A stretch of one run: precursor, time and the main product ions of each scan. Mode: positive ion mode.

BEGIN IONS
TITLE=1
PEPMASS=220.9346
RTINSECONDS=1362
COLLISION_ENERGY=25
90.9773 999
97.4836 93
183.6797 54
202.8385 49
END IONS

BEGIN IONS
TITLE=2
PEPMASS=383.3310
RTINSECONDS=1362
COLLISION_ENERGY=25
91.6478 72
97.4805 131
198.6759 71
215.6528 79
300.4682 83
309.8866 78
383.3301 999
END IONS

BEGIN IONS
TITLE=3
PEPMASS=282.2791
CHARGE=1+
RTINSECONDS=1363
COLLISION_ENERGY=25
97.0386 213
143.8191 217
192.8369 245
214.0057 264
240.7979 245
270.8427 218
282.2787 999
END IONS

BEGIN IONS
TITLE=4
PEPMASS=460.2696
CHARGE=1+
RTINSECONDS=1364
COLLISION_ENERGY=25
119.0859 999
135.0801 298
256.7269 319
357.8488 330
END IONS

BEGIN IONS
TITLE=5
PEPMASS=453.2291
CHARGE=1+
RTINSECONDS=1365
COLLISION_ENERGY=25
97.4814 63
102.1283 999
150.2039 27
160.7465 23
199.7296 29
316.8709 57
END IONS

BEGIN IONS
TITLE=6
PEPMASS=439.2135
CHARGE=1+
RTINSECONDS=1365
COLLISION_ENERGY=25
82.8360 42
88.1128 452
97.4813 83
102.1283 999
108.3057 43
143.5399 41
192.3157 41
END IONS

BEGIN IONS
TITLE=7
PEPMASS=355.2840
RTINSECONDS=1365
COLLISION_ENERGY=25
78.1059 316
90.2866 323
97.4846 394
355.2805 999
END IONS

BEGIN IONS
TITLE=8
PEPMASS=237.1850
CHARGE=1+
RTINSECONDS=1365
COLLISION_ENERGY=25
83.1139 532
86.9003 454
93.0702 561
99.0806 557
135.1173 473
237.1841 999
END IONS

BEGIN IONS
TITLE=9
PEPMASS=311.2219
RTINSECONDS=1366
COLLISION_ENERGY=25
97.4836 999
117.9414 420
126.4063 411
130.8122 506
148.5801 457
169.2560 444
232.6828 490
250.3293 528
END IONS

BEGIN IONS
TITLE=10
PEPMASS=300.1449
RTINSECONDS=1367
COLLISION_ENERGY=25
97.4799 75
119.4602 58
193.9571 63
241.2152 59
300.1443 999
END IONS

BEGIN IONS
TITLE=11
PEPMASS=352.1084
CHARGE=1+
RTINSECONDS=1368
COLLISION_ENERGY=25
85.9364 54
97.4833 77
102.1282 999
END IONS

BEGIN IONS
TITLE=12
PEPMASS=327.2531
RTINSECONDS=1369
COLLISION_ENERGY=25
83.0863 348
89.0605 422
95.0862 411
127.1123 602
327.2521 999
END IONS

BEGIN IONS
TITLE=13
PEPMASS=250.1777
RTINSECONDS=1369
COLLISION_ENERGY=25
113.1257 71
123.1003 77
158.8159 65
177.9922 67
250.1783 999
END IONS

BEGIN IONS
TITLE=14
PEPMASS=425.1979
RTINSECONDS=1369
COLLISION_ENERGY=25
88.1127 999
90.9771 565
160.9184 259
163.2083 220
171.0578 211
195.8186 233
220.9345 802
239.1502 248
288.9208 342
END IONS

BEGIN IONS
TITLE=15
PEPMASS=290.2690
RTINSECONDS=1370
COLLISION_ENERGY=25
107.0798 53
151.0141 48
242.2476 76
290.2684 999
END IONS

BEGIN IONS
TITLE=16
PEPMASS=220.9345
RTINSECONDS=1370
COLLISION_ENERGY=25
89.2105 83
90.9773 999
97.4819 196
111.0812 115
169.6972 76
END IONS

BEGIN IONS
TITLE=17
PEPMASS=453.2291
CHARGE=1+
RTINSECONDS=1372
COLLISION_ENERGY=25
102.1283 999
131.9796 28
164.8523 26
202.9572 30
266.7346 28
316.8685 31
338.9867 32
403.4811 28
END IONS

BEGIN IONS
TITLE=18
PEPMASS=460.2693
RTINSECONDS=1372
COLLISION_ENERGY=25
92.1683 335
92.7618 280
97.4801 770
113.4359 276
119.0858 999
135.0805 360
233.2993 256
END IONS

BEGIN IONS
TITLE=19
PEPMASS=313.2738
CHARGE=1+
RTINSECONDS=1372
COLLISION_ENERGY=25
100.9372 750
109.0748 732
153.1084 690
244.8720 826
313.2727 999
END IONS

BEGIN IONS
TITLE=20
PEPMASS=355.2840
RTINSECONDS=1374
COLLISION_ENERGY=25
157.1253 411
255.1493 487
268.2363 530
355.2831 999
END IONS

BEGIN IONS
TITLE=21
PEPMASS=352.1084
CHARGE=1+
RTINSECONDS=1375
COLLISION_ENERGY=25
102.1282 999
166.7997 54
258.9284 56
END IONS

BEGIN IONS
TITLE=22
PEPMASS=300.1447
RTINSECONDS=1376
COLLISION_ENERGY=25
79.1091 57
79.2062 66
81.0418 52
97.4790 68
97.4840 90
136.7104 61
139.7401 53
152.7482 56
159.6982 64
186.5060 68
272.4357 54
300.1443 999
END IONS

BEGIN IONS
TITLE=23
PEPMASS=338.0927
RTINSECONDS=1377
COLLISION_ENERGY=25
81.0312 83
88.0774 67
88.1127 999
136.1084 78
168.8034 67
260.9882 80
264.9435 86
274.0936 78
314.9312 86
END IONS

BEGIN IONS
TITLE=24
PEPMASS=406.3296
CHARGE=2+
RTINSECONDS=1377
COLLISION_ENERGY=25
81.1848 219
97.4837 279
99.0445 182
145.5822 156
360.3245 737
406.3318 999
END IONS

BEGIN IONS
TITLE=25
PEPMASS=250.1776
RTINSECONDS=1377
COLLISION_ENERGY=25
88.0979 65
123.9514 64
164.9300 94
224.2504 63
250.1777 999
END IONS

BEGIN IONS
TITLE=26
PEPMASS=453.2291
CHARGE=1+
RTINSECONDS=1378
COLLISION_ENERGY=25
102.1282 999
269.2404 25
316.8702 30
350.6581 26
END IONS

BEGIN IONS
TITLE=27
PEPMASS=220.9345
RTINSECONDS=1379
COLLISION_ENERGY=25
90.9774 999
96.0621 82
104.9951 76
END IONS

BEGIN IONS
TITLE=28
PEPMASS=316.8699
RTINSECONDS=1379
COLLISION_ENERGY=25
75.5148 70
93.4082 75
97.4808 116
103.7949 77
139.7001 81
242.4942 70
248.8821 135
266.8931 999
275.9558 78
END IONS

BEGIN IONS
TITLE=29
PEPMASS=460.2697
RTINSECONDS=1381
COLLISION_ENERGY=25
119.0859 999
221.9531 218
258.2990 255
287.3319 238
END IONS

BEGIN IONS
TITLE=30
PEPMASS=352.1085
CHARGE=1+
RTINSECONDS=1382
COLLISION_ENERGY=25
97.4840 77
102.1283 999
173.6385 52
201.4640 41
340.6580 48
END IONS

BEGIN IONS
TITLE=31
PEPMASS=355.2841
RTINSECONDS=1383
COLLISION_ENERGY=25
81.0703 353
91.9813 311
308.8142 373
355.2828 999
END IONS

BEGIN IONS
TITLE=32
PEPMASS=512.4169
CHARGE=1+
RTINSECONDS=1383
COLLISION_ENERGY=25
89.0604 999
116.0622 562
177.1114 714
327.7052 514
338.3694 638
END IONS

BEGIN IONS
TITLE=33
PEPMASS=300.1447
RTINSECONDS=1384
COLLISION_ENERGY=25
97.4783 92
97.4843 115
118.5224 62
121.7971 57
156.6091 59
220.7567 65
257.6360 66
300.1447 999
END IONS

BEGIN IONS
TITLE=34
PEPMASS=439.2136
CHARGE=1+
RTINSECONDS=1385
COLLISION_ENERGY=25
88.1126 419
102.1282 999
129.9861 48
256.7840 57
END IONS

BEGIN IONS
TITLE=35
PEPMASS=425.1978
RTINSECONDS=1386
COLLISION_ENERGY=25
88.1126 999
90.9771 708
102.1281 648
220.9348 993
226.8423 468
END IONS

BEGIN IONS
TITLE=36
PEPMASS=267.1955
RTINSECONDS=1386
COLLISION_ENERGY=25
95.0856 400
164.9307 883
249.1838 472
267.1949 999
END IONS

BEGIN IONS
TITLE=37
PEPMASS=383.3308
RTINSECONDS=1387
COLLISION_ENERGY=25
132.9101 110
137.9172 83
365.2272 87
383.3301 999
END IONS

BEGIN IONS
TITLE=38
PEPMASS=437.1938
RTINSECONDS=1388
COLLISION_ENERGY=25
81.8953 77
82.3642 94
97.4816 141
124.3371 87
130.5812 87
166.5285 78
241.6909 83
319.2857 87
437.1924 999
END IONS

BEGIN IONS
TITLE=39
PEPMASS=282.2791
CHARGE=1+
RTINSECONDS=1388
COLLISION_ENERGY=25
77.0534 219
97.1017 281
113.8654 188
248.1125 211
282.2776 999
END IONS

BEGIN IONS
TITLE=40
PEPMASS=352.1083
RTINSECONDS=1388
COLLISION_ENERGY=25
102.1283 999
113.0686 50
124.0162 59
141.0126 50
216.2235 51
END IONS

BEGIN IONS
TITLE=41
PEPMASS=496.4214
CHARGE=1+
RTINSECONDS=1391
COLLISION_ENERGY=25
89.0603 999
91.8960 600
123.1027 732
216.8034 576
458.0738 815
END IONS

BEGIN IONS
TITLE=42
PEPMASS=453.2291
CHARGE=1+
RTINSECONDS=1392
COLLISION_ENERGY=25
86.9763 30
91.0457 27
102.1283 999
117.0439 29
129.0157 38
214.0091 30
229.1675 33
280.8305 31
316.8695 75
END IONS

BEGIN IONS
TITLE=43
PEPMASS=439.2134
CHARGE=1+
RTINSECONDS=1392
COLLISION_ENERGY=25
80.0424 45
88.1125 372
102.1283 999
129.0325 47
END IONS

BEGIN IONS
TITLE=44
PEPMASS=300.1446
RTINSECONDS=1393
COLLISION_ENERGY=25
159.1617 50
209.9633 59
242.2198 55
300.1452 999
END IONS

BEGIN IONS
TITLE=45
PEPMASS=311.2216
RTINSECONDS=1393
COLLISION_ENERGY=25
97.4799 999
155.8610 983
159.2334 932
208.8839 882
END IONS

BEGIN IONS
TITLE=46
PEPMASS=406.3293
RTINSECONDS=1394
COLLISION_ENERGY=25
159.9893 107
182.9825 96
184.9158 102
312.9438 115
360.3234 999
362.3309 99
396.2510 110
406.3282 944
END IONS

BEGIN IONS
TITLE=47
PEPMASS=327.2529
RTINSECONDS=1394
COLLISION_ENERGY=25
81.0705 433
89.0603 711
95.0861 379
109.1017 430
127.1116 530
182.1539 322
313.6998 289
327.2516 999
END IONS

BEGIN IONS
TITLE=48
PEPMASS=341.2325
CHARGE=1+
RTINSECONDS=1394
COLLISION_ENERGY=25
80.9484 702
95.0859 999
139.9106 434
END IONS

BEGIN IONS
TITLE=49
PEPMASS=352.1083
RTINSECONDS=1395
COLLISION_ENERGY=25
102.1282 999
114.0013 65
293.1991 60
END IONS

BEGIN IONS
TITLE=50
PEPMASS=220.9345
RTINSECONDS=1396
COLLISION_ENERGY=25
90.9773 999
97.4794 126
97.4860 113
114.7218 48
120.8302 49
127.0931 61
130.6746 58
203.1245 58
END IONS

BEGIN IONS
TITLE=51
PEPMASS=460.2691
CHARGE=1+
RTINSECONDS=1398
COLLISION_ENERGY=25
77.9913 623
79.0360 538
119.0862 999
128.0499 625
133.9425 567
211.1406 523
216.1451 570
286.7383 550
305.2637 616
END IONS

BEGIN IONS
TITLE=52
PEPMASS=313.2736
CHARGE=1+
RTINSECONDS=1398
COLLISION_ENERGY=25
95.0859 861
97.4778 723
97.4838 999
111.5605 752
158.2309 688
244.8707 956
313.2727 902
END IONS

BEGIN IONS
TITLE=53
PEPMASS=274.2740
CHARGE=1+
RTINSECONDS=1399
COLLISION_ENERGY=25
256.2647 29
274.2740 999
END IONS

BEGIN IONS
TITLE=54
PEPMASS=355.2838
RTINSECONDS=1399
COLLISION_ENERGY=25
86.0181 265
95.0859 414
116.6360 281
312.4065 296
355.2836 999
END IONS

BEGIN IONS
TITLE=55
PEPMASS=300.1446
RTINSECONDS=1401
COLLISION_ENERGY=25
80.9443 53
93.8147 58
97.4825 121
123.1780 57
150.5103 67
182.0863 53
199.5828 57
300.1443 999
END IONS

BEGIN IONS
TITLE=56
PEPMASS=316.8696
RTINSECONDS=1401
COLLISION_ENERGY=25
185.7935 88
238.8986 190
248.8833 104
266.8929 999
END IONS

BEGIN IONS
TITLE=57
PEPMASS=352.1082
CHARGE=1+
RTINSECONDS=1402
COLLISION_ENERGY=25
83.7575 56
92.5910 57
93.1330 67
102.1282 999
186.0115 74
END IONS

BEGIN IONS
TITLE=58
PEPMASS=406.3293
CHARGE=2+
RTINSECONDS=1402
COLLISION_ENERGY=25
97.4795 80
268.7818 86
360.3242 673
406.3300 999
665.9534 72
736.1379 69
END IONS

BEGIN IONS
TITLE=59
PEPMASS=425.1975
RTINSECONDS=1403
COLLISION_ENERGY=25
88.1127 999
90.9773 599
102.1285 610
138.8221 312
220.9343 539
415.8658 276
END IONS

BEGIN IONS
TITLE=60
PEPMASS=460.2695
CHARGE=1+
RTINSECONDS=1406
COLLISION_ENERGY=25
119.0859 999
134.1382 224
140.0147 259
140.1561 227
274.2851 269
340.1568 258
END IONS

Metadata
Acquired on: Thermo Q Exactive Orbitrap
Run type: pooled QC
Method: positive ion mode
This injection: chromatography: Reversed phase; ACQUITY UPLC CSH C18 (150 x 2.1mm,1.7um); material: Renal cancer cells (RCC4); sample source: Renal cancer cells (RCC4) Factor Value[Ion
Dataset: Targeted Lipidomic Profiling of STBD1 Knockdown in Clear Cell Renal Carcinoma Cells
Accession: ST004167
